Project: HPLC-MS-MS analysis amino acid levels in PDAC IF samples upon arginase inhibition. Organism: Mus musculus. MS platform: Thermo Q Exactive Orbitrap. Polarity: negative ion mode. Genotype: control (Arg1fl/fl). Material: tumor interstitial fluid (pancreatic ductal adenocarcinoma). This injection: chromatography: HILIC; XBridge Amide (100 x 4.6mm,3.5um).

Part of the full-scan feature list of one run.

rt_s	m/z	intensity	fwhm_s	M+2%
394	151.9847	4.7e4	7	-
394	188.0355	4.6e4	6	-
394	92.9749	4.3e4	7	-
394	299.0410	4.1e4	9	-
394	199.0124	4.1e4	22	-
394	260.0541	4.0e4	7	-
394	323.0987	3.9e4	6	-
394	119.0461	3.9e4	7	-
394	249.0881	3.4e4	6	-
394	162.9385	3.3e4	6	-
394	332.0988	3.1e4	7	-
394	126.0197	3.1e4	14	-
394	156.0052	3.0e4	178	-
394	277.1809	2.9e4	48	-
394	96.0092	2.3e4	19	-
395	133.0505	5.5e5	9	-
395	123.9021	3.6e5	32	-
395	169.0120	1.6e5	13	-
395	264.0351	1.5e5	10	-
395	184.9860	1.5e5	12	-
395	142.9930	1.2e5	13	-
395	254.9679	1.0e5	36	-
395	308.0989	8.1e4	20	-
395	127.8974	7.0e4	26	-
395	112.0041	6.5e4	12	-
395	210.9725	6.1e4	23	-
395	210.9746	5.4e4	19	-
395	167.0350	5.2e4	7	-
395	307.0674	4.7e4	12	-
395	127.0038	4.7e4	29	-
395	174.0990	4.6e4	48	-
395	257.0417	4.5e4	26	-
395	255.1601	4.4e4	17	-
395	171.8744	3.9e4	28	-
395	140.9833	3.4e4	20	-
395	220.9957	2.0e4	16	-
395	295.2279	1.9e4	16	-
397	236.0047	6.9e5	20	-
397	190.0544	4.9e5	10	-
397	263.0408	3.1e5	20	-
397	83.0142	2.4e5	19	-
397	208.9963	1.9e5	28	-
397	177.0229	1.7e5	10	-
397	227.0057	1.4e5	16	-
397	87.0453	1.2e5	16	-
397	282.0456	1.0e5	9	-
397	137.0246	9.6e4	33	-
397	209.0682	6.7e4	30	-
397	185.0569	5.5e4	12	-
397	209.0023	4.8e4	22	-
397	288.0363	4.2e4	7	-
397	197.0569	4.1e4	12	-
397	166.9839	3.8e4	51	-
397	218.0307	3.6e4	16	-
397	148.0439	3.3e4	38	-
397	115.0594	3.2e4	23	-
397	273.0245	3.0e4	10	-
397	209.6189	2.9e4	7	-
398	124.9881	3.8e5	18	-
398	208.9941	1.3e5	25	-
398	208.9992	7.5e4	30	-
398	229.0027	6.3e4	26	-
398	291.0357	5.6e4	10	-
398	209.3030	3.9e4	26	-
398	180.0879	3.5e4	42	-
398	325.0777	2.9e4	7	-
398	127.0513	2.5e4	26	-
400	235.9969	1.7e5	12	-
400	196.9859	1.3e5	13	-
400	158.1187	1.2e5	9	-
400	383.0473	1.2e5	13	-
400	364.0705	1.1e5	10	-
400	172.0253	9.6e4	22	-
400	231.0443	8.4e4	12	-
400	366.0509	7.5e4	12	-
400	382.0817	6.8e4	9	-
400	156.0304	6.6e4	32	-
400	208.3564	5.5e4	20	-
400	373.0781	5.2e4	10	-
400	202.0263	4.4e4	20	-
400	142.9523	4.4e4	13	-
400	154.0148	4.3e4	30	-
400	226.9581	3.9e4	7	-
400	172.9479	3.6e4	10	-
400	352.9895	3.5e4	9	-
400	368.9642	3.1e4	9	-
400	208.6672	2.8e4	10	-
400	97.0293	1.9e4	9	-
401	347.0260	5.9e5	15	-
401	102.0196	2.8e5	19	-
401	365.0367	2.8e5	12	-
401	200.0202	2.6e5	18	-
401	281.0514	2.3e5	18	-
401	364.0527	1.8e5	13	-
401	181.0508	1.8e5	13	-
401	125.9002	1.4e5	19	-
401	114.9363	1.2e5	30	-
401	251.0409	1.0e5	16	-
401	270.9861	9.3e4	15	-
401	250.0567	7.8e4	18	-
401	348.0399	7.5e4	22	-
401	382.0631	6.5e4	12	-
401	255.0122	6.3e4	15	-
401	237.9939	5.8e4	12	-
401	355.0674	5.8e4	10	-
401	116.9346	5.7e4	29	-
401	118.0146	3.9e4	16	-
401	172.9414	3.8e4	6	-
401	99.0116	3.4e4	15	-
401	148.0615	3.3e4	16	-
403	204.1005	1.5e5	9	-
403	94.9807	7.4e4	43	-
403	218.0065	6.6e4	39	-
403	228.5978	5.3e4	10	-
403	94.0298	4.6e4	27	-
403	287.0018	4.2e4	15	-
403	129.0145	3.3e4	10	-
403	352.0475	2.9e4	15	-
403	209.0197	2.9e4	17	-
403	68.9978	2.3e4	15	-
403	288.0129	2.2e4	6	-
404	176.0388	1.4e5	20	-
404	201.1132	1.2e5	9	-
404	175.0249	1.0e5	16	-
404	156.9841	8.1e4	45	-
404	130.0147	7.1e4	26	-
404	92.0477	5.2e4	40	-
404	235.0344	4.1e4	17	-
404	125.0434	2.7e4	12	-
404	368.0662	2.6e4	6	-
404	157.0139	2.5e4	16	-
404	138.0935	2.1e4	10	-
405	151.0613	3.9e5	12	-
405	267.1084	1.6e5	10	-
405	245.0302	1.4e5	10	-
405	245.0124	6.5e4	7	-
405	141.0617	4.4e4	16	-
405	157.0442	3.1e4	37	-
405	241.1194	2.7e4	6	-
405	143.0544	2.2e4	10	-
405	162.0771	1.7e4	9	-
407	254.0154	6.8e5	23	-
407	134.0473	2.3e5	17	-
407	311.0522	1.9e5	7	-
407	203.0497	1.5e5	9	-
407	142.9754	1.3e5	43	-
407	156.9977	1.1e5	55	-
407	113.0357	1.1e5	20	-
407	238.0488	1.0e5	9	-
407	118.0299	9.3e4	184	-
407	253.0312	8.7e4	16	-
407	156.9845	8.4e4	16	-
407	156.0015	7.4e4	187	-
407	321.1475	7.0e4	13	-
407	159.0300	6.1e4	13	-
407	202.0723	5.7e4	9	-
407	320.0449	5.3e4	7	-
407	262.0567	4.9e4	10	-
407	203.0231	4.8e4	45	-
407	359.0311	4.2e4	7	-
407	305.0130	3.8e4	12	-
407	350.0555	3.6e4	10	-
407	240.0460	3.6e4	6	-
407	209.0658	3.5e4	17	-
407	199.0590	3.3e4	6	-
407	208.9026	3.3e4	15	-
407	124.0017	3.3e4	16	-
407	417.0258	3.2e4	20	-
407	121.0139	2.7e4	11	-
409	201.0257	3.2e5	45	-
409	127.0014	2.3e5	17	-
409	177.0406	1.8e5	26	-
409	326.1109	1.7e5	9	-
409	302.0661	1.5e5	11	35
409	195.0874	1.4e5	12	-
409	167.8777	1.4e5	29	-
409	146.0282	1.3e5	10	-
409	169.8777	1.0e5	29	-
409	329.0630	1.0e5	7	-
409	234.9758	8.6e4	45	-
409	135.0249	8.0e4	7	-
409	93.0458	7.3e4	10	-
409	171.0276	6.4e4	16	-
409	280.0673	5.9e4	18	-
409	314.9801	5.8e4	20	-
409	299.0060	5.5e4	16	-
409	150.0352	4.8e4	9	-
409	320.9972	4.6e4	14	-
409	60.0199	4.4e4	13	-
409	171.0431	4.4e4	7	-
409	187.0016	4.2e4	25	-
409	235.9735	3.9e4	32	-
409	135.0662	3.8e4	9	-
409	138.0330	3.5e4	9	-
409	88.8496	3.3e4	32	-
409	89.2008	3.3e4	11	-
409	138.9876	3.1e4	12	-
409	338.0551	2.8e4	6	-
409	206.0670	2.4e4	6	-
409	257.2392	2.4e4	17	-
409	170.0825	2.3e4	7	-
410	243.0622	5.2e5	8	-
410	295.0672	3.4e5	6	-
410	277.0565	3.2e5	6	-
410	223.0201	2.3e5	14	-
410	217.0344	2.1e5	7	-
410	238.9938	1.8e5	19	-
410	233.0082	1.8e5	7	-
410	138.0562	9.3e4	13	-
410	315.0115	5.4e4	6	-
410	309.0262	5.4e4	6	-
410	207.0510	5.1e4	32	-
410	321.0828	3.1e4	12	-
410	182.0460	2.8e4	10	-
410	169.0620	2.2e4	7	-
411	136.0284	2.3e5	10	-
411	208.9642	1.4e5	8	-
411	192.9898	1.2e5	8	-
411	303.0835	1.1e5	8	-
411	190.0509	7.1e4	8	-
411	92.0255	4.6e4	17	-
411	210.9611	4.5e4	7	-
411	194.9866	3.8e4	7	-
411	305.0232	2.1e4	9	-
413	125.9003	9.2e4	7	-
413	266.9221	5.3e4	7	-
413	306.0580	5.2e4	7	-
413	268.9192	4.6e4	6	-
413	186.1136	4.4e4	13	-
413	110.0359	2.5e4	13	-
414	171.0081	6.0e5	7	-
414	135.8948	5.5e5	4	-
414	173.0058	4.2e5	16	-
414	165.0194	3.8e5	6	-
414	197.8080	3.6e5	4	-
414	195.8108	2.6e5	4	-
414	132.9003	2.6e5	4	-
414	132.8679	2.4e5	7	-
414	98.9668	2.3e5	6	-
414	288.9222	2.0e5	6	-
414	124.0404	1.8e5	203	-
414	137.8919	1.6e5	4	-
414	199.8050	1.6e5	4	-
414	150.8867	1.5e5	6	-
414	153.8686	1.4e5	4	-
414	228.9815	1.4e5	10	-
414	104.0434	1.3e5	12	-
414	168.8577	1.2e5	6	-
414	147.0664	1.2e5	15	-
414	196.0286	1.2e5	11	-
414	152.8838	1.1e5	4	-
414	166.8606	1.1e5	7	-
414	178.0181	8.4e4	11	-
414	119.9469	7.8e4	13	-
414	316.7230	7.1e4	4	-
414	258.9917	6.9e4	8	-
414	242.7901	6.7e4	4	-
414	192.0337	6.6e4	6	-
414	258.7640	5.8e4	6	-
414	86.0000	5.6e4	19	-
414	154.0577	5.0e4	30	-
414	194.9556	4.3e4	9	-
414	161.0820	4.3e4	13	-
414	102.0276	4.2e4	30	-
414	139.0513	3.9e4	161	-
414	241.0304	2.5e4	9	-
414	121.9441	2.3e4	9	-
416	160.8421	5.9e5	6	-
416	132.9465	5.1e5	45	-
416	162.8392	4.9e5	6	-
416	164.8397	3.7e5	6	-
416	281.0545	3.0e5	7	-
416	245.0068	2.3e5	6	-
416	163.8404	1.8e5	6	-
416	165.8374	1.8e5	7	-
416	115.0037	1.6e5	7	-
416	213.0171	1.6e5	6	-
416	192.9587	1.5e5	9	-
416	257.8191	1.4e5	6	-
416	220.9711	1.4e5	7	-
416	255.8221	1.3e5	6	-
416	315.0416	1.3e5	9	-
416	182.8345	1.2e5	6	-
416	283.0518	1.2e5	4	-
416	184.8317	1.1e5	6	-
416	215.0148	8.9e4	6	-
416	227.3553	8.4e4	4	-
416	226.6359	8.3e4	4	-
416	228.9841	8.3e4	9	-
416	152.9367	7.2e4	13	-
416	157.9082	6.9e4	4	-
416	247.0042	6.9e4	7	-
416	244.0228	6.8e4	9	-
416	148.0286	5.9e4	4	-
416	154.8691	4.8e4	4	-
416	162.0232	3.9e4	7	-
416	167.0350	3.7e4	10	-
416	119.0253	3.6e4	162	-
416	214.9967	3.5e4	6	-
416	164.0578	3.3e4	6	-
417	130.8893	4.5e5	8	-
417	128.8922	4.1e5	8	-
417	210.9317	3.6e5	8	-
417	162.8426	3.2e5	6	-
417	132.8864	1.5e5	9	-
417	209.0304	1.3e5	10	-
417	146.8668	1.1e5	12	-
417	166.8357	1.1e5	8	-
417	286.9121	8.7e4	13	-
417	155.9113	6.9e4	6	-
417	180.0339	4.8e4	8	-
419	152.0024	1.1e5	12	-
419	168.9143	7.7e4	23	-
419	312.9084	4.9e4	8	-
419	151.0071	4.8e4	8	-
419	331.9193	2.5e4	8	-
419	329.9227	2.4e4	14	-
419	131.9569	2.0e4	18	-
420	86.0252	7.4e4	20	-
422	128.0297	2.3e4	5	-
423	148.0075	2.1e4	8	-
423	216.9054	2.1e4	14	-
423	80.9172	1.5e4	9	-
425	262.0599	3.2e4	9	-
425	127.9435	2.6e4	13	-
425	462.9897	2.1e4	8	-
425	187.1340	1.9e4	9	-
426	87.9730	2.7e5	12	-
426	125.9465	8.3e4	11	-
426	123.9494	8.1e4	11	-
426	106.9228	4.8e4	11	-
426	108.9197	4.7e4	11	-
426	91.9668	2.4e4	9	-
426	199.9703	2.4e4	8	-
426	354.9862	2.1e4	8	-
426	78.9191	1.8e4	9	-
428	72.9432	6.5e5	12	-
428	140.9760	3.8e5	12	-
428	142.9730	3.6e5	12	-
428	195.9762	2.1e5	12	-
428	89.9697	1.9e5	12	-
428	193.9791	1.6e5	12	-
428	144.9700	1.1e5	11	-
428	197.9732	1.1e5	11	-
428	74.9403	9.6e4	12	-
428	329.4831	4.3e4	9	-
428	330.4814	3.7e4	11	-
428	328.4842	3.7e4	9	-
428	356.9832	3.5e4	5	-
428	355.9845	2.9e4	5	-
428	301.9828	2.7e4	9	-
428	303.9795	2.6e4	9	-
428	246.9823	2.2e4	6	-
428	110.9168	1.7e4	8	-
429	129.0324	9.1e4	12	-
429	163.0401	3.6e4	8	-
429	253.0850	3.1e4	8	-
429	248.9794	3.0e4	9	-
429	184.0616	2.4e4	13	-
429	395.2751	2.4e4	13	-
429	315.2099	2.2e4	9	-
431	158.0823	6.2e5	24	-
431	131.0350	4.6e5	14	-
431	102.0196	4.5e5	19	-
431	96.9874	2.9e5	18	-
431	164.0121	2.7e5	9	-
431	144.8698	1.4e5	21	-
431	172.0981	1.4e5	16	-
431	252.9416	1.3e5	6	-
431	83.0505	1.1e5	11	-
431	166.0091	7.8e4	11	-
431	319.2413	7.6e4	12	-
431	391.9780	5.7e4	12	-
431	101.0607	4.5e4	8	-
431	169.0288	4.3e4	6	-
433	195.0105	6.2e5	6	-
433	185.0223	6.1e5	7	-
433	112.9880	6.1e5	6	-
433	130.9573	5.0e5	10	-
433	229.0483	4.1e5	6	-
433	231.0447	4.0e5	6	-
433	147.0663	3.6e5	9	-
433	162.8426	3.4e5	5	-
433	164.8397	3.2e5	5	-
433	88.0043	2.8e5	25	-
433	97.0042	2.7e5	5	-
433	175.0014	2.6e5	6	-
433	96.9220	2.5e5	9	-
433	172.9581	2.5e5	8	-
433	209.9342	2.4e5	6	-
433	187.0195	2.4e5	7	-
433	139.9847	2.3e5	5	-
433	158.0339	2.2e5	5	-
433	163.0250	1.8e5	6	-
433	155.0462	1.7e5	5	-
433	173.0820	1.6e5	22	-
433	178.0511	1.5e5	24	-
433	82.9545	1.4e5	5	-
433	159.0663	1.4e5	14	-
433	185.0571	1.3e5	5	-
